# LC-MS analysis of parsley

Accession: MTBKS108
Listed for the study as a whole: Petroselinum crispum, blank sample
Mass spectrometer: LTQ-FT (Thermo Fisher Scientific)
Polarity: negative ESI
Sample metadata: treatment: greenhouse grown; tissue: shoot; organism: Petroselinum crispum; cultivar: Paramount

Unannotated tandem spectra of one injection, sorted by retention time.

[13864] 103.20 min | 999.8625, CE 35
          mz  rel_int (%)
     436.336           10
     454.417           13
     493.895            8
     532.382           16
     647.614           13
     729.372           16
     877.286           30
     942.547           10
     945.479            9
     956.618           22
     966.198           13
     979.798           33
     982.587          100
     983.743           81

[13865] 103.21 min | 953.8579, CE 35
          mz  rel_int (%)
     699.657           18
     700.627           58
     938.800          100

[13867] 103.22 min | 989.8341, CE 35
          mz  rel_int (%)
     381.220           23
     520.282           10
     521.270           20
     535.258           13
     555.024           21
     563.596           12
     591.494           37
     641.765           22
     712.483           14
     733.993           39
     735.735           23
     753.289           38
     803.804           36
     806.816           37
     857.750           12
     860.053           13
     872.025           23
     907.257           16
     919.528           17
     931.771           43
     948.007           15
     974.001          100

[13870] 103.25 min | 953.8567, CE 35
          mz  rel_int (%)
     699.633           30
     700.699           68
     910.521            1
     937.074            1
     938.899          100

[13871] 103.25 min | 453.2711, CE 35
          mz  rel_int (%)
     365.332            2
     367.146            2
     375.416            1
     379.437            2
     381.420            2
     393.436            3
     395.317            8
     407.288          100
     408.387            6
     409.453           13
     411.287            2
     417.345            3
     423.393            3
     425.448            1
     433.430            1
     434.714           17
     435.385           39

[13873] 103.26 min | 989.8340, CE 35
          mz  rel_int (%)
     494.373           13
     528.441           15
     674.900           14
     745.903           18
     775.998            9
     826.733            6
     841.984           43
     860.188           29
     878.983            8
     890.529           28
     930.420           13
     945.419           49
     950.799           17
     960.255           71
     970.856           20
     972.367          100

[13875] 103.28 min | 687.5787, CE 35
          mz  rel_int (%)
     280.336            2
     313.287            1
     379.381            1
     390.297            1
     433.294            1
     480.524            1
     604.173            2
     608.752            1
     615.664            1
     620.495            2
     628.895            2
     641.782           19
     642.710          100
     643.667            5
     644.594            3
     668.042            2
     670.549            4
     671.346            3

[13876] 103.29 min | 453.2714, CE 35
          mz  rel_int (%)
     339.201            2
     363.438            1
     365.773            1
     379.374            1
     389.343            1
     390.786            2
     393.471            4
     395.328            6
     407.303          100
     408.360            3
     409.421            9
     417.257            2
     434.064            3
     435.435           40

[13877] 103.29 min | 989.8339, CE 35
          mz  rel_int (%)
     396.373            7
     472.275            7
     657.640           16
     718.799           12
     787.930            8
     820.088           13
     841.001           55
     870.316           13
     874.633            5
     888.342           11
     902.804           10
     918.186           10
     945.223           17
     946.190           12
     946.948           28
     954.314            9
     954.943           16
     961.527           14
     972.468          100
     973.406            8

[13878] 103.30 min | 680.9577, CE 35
          mz  rel_int (%)
     281.153           19
     331.137           25
     332.308           10
     381.113           14
     431.143           11
     481.313           12
     563.153            9
     576.698            8
     600.520            9
     606.618           11
     609.067            7
     618.631           12
     619.524           12
     620.581           30
     621.767           15
     636.189           29
     637.016           11
     637.682           10
     644.639           11
     650.566            7
     662.580          100
     663.608           35

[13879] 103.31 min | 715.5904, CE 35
          mz  rel_int (%)
     461.461           40
     669.566            2
     671.430            1
     679.440            2
     697.505            1
     699.543          100

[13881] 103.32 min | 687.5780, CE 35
          mz  rel_int (%)
     327.173            1
     433.525            1
     562.982            2
     581.024            1
     608.505            1
     620.335            2
     626.455            1
     628.512            2
     629.639            1
     641.624           21
     642.725          100
     644.008            2
     644.814            2
     652.476            2
     669.759            4
     670.693            2
     672.273            2
     673.134            4
